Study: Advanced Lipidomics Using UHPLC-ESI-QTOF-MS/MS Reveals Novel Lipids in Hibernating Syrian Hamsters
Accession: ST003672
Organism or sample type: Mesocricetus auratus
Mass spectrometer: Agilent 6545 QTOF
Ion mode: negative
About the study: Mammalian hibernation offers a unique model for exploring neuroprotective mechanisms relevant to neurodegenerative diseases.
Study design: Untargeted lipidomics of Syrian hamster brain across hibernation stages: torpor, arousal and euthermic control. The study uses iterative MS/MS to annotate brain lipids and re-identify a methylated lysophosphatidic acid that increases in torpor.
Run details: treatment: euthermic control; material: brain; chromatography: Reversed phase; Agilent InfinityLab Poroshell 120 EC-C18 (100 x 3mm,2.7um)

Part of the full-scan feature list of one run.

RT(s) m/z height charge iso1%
674 725.529 7.8e3 - -
675 890.549 1.5e4 - -
675 1524.179 7.4e3 1 96
675 938.654 6.8e3 1 50
675 972.552 5.9e3 1 51
676 726.545 3.3e5 1 45
676 876.623 7.8e3 1 50
676 902.639 7.8e3 1 52
676 808.547 5.0e4 1 42
677 750.545 2.6e5 1 44
677 891.552 7.9e3 - -
678 832.547 4.0e4 1 47
678 856.742 6.3e3 1 59
678 664.567 6.0e3 - -
678 914.549 1.2e4 1 57
678 842.727 6.7e3 1 58
678 1130.078 6.5e3 1 73
679 624.559 3.7e6 1 47
679 564.536 2.0e5 1 36
679 650.552 4.7e4 1 36
679 724.518 8.9e3 - -
679 627.533 3.4e5 1 37
679 848.807 1.5e4 1 60
679 649.555 9.7e3 - -
679 696.487 8.1e3 1 52
680 600.513 1.7e5 1 37
680 678.529 1.2e5 1 39
680 820.776 1.0e4 1 60
682 675.520 4.2e4 1 42
682 817.643 3.5e4 1 48
682 899.646 8.2e3 1 51
682 127.054 6.8e3 - -
683 776.559 1.5e4 1 45
684 820.608 1.6e5 1 42
684 902.610 3.7e4 1 51
684 984.612 1.4e4 1 52
684 1066.615 6.0e3 1 61
685 894.633 8.5e3 1 52
685 896.639 9.4e3 1 51
685 856.651 7.7e3 1 57
686 796.630 3.6e4 1 49
686 832.606 7.1e3 - -
687 859.625 7.5e3 1 64
687 822.645 4.7e4 1 51
687 858.622 8.2e3 - -
688 882.666 9.9e3 1 56
689 814.641 5.0e4 1 49
689 752.559 4.1e4 1 42
689 754.619 1.2e4 1 50
689 790.596 1.1e4 1 47
689 817.616 1.0e4 1 55
689 701.536 5.8e4 1 45
689 768.553 8.8e3 1 49
690 718.538 7.5e3 1 45
691 906.634 6.8e4 1 50
691 840.656 2.4e4 1 52
691 876.572 2.0e4 1 51
691 1011.631 1.1e4 1 34
691 780.635 6.1e3 1 50
691 846.624 3.4e5 1 50
691 794.571 1.9e5 1 44
691 650.573 1.7e5 1 38
691 928.626 7.5e4 1 49
691 653.547 1.0e4 1 47
691 704.544 8.6e3 1 40
691 764.559 7.4e3 1 50
691 590.550 6.3e3 1 42
691 958.575 6.0e3 1 54
692 1092.630 7.5e3 - -
692 626.528 6.1e3 - -
692 651.520 5.9e3 1 46
692 529.461 3.6e4 1 37
692 1010.628 2.2e4 - -
693 816.576 9.5e3 - -
694 465.306 1.9e4 1 31
694 872.638 2.4e4 - -
694 842.591 1.2e4 1 52
694 954.639 7.0e3 1 60
695 772.631 1.2e5 1 45
695 832.651 2.9e4 1 51
695 423.419 2.1e4 1 28
695 808.607 3.4e4 1 43
695 914.654 9.6e3 1 47
695 886.622 7.6e3 1 52
696 744.555 1.7e5 1 41
696 835.626 3.3e4 1 52
696 826.557 3.0e4 1 53
696 851.591 8.9e3 - -
696 775.598 2.3e4 - -
696 858.665 1.3e4 1 53
696 908.560 1.1e4 1 51
696 714.543 8.8e3 1 43
697 890.640 2.4e5 1 50
697 798.646 4.5e4 1 51
697 834.623 1.9e4 - -
697 861.641 1.4e4 - -
697 459.325 1.1e4 - -
697 916.655 9.7e3 1 50
698 626.572 9.4e4 1 37
698 776.560 4.1e4 1 50
698 866.671 2.8e4 1 53
698 852.574 1.5e4 1 50
698 869.648 1.1e4 - -
698 842.624 1.1e4 1 56
698 629.547 1.0e4 1 39
698 239.060 9.5e3 1 25
698 858.562 6.9e3 1 65
698 770.570 7.3e4 1 42
698 223.027 1.5e4 1 18
698 806.650 7.1e3 1 49
699 784.630 5.6e4 1 45
699 820.606 2.0e4 1 45
699 844.647 1.4e4 - -
699 926.652 6.2e3 1 47
699 834.562 6.2e3 1 53
699 934.575 6.0e3 1 51
699 810.646 1.4e5 1 44
699 873.642 4.6e4 1 44
699 870.665 3.0e4 1 51
699 848.625 2.7e4 1 34
699 952.670 1.0e4 1 51
699 924.638 7.7e3 1 53
700 740.559 1.2e4 1 43
700 283.263 2.5e5 1 16
700 801.609 4.2e4 1 47
701 908.650 7.6e4 1 49
701 281.248 1.4e4 - -
701 255.232 1.4e5 - -
702 816.657 6.8e4 1 46
702 623.572 3.3e4 1 42
702 824.661 1.2e4 1 52
702 860.637 6.2e3 - -
703 638.572 6.5e4 1 39
703 819.633 3.0e4 1 50
703 792.612 2.4e4 1 44
703 641.546 1.4e4 1 38
703 756.635 1.4e4 1 51
703 112.985 1.2e4 - -
703 870.630 7.1e3 - -
703 898.658 7.1e3 1 60
703 614.528 7.1e3 1 38
703 692.545 6.1e3 1 43
703 842.671 2.1e4 1 51
703 845.650 9.1e3 - -
703 470.278 7.2e3 1 29
703 920.648 6.4e3 1 55
704 311.294 7.5e3 1 25
704 892.655 1.0e5 1 51
704 141.016 3.0e4 1 5
704 683.525 2.6e4 1 44
705 804.591 2.9e4 1 45
705 886.593 6.8e3 1 59
705 817.603 2.4e4 - -
705 752.561 1.5e4 - -
706 410.279 1.0e4 - -
706 820.581 7.3e3 1 52
706 778.577 3.7e5 1 47
706 854.671 1.9e4 1 54
706 1024.584 1.1e4 1 58
706 857.649 8.9e3 - -
707 529.463 2.4e6 1 36
707 860.578 7.1e4 1 53
707 709.541 4.6e4 1 44
707 942.581 2.7e4 1 54
707 843.619 2.5e4 1 56
707 118.923 1.2e4 - -
707 830.626 8.5e3 1 66
707 802.575 7.2e3 1 50
708 702.543 1.5e4 - -
708 664.587 8.8e3 1 45
708 868.686 5.9e3 1 60
709 409.276 3.5e4 - -
709 822.621 1.4e4 1 42
709 223.027 1.3e4 1 16
709 849.641 1.2e4 1 55
709 846.664 9.1e3 1 53
709 974.568 7.6e3 1 46
709 239.060 7.1e3 - -
709 810.563 6.3e4 1 45
709 786.645 3.2e4 1 48
709 892.565 2.2e4 1 44
709 812.661 1.5e4 1 45
709 469.302 8.3e3 - -
710 728.560 4.2e5 1 42
710 727.551 1.1e5 - -
710 659.524 1.7e4 1 40
711 1554.231 1.0e5 1 101
711 1528.213 2.4e4 1 97
711 912.638 2.4e4 1 52
711 627.519 2.4e4 1 40
711 958.626 1.1e4 1 50
711 824.663 1.9e6 1 51
711 798.648 9.2e5 1 48
711 884.684 4.1e5 1 56
711 754.576 4.0e5 1 47
711 887.659 2.5e5 1 51
711 858.668 2.2e5 1 45
711 861.643 2.0e5 1 58
711 860.641 1.3e5 - -
711 1580.246 8.6e4 1 100
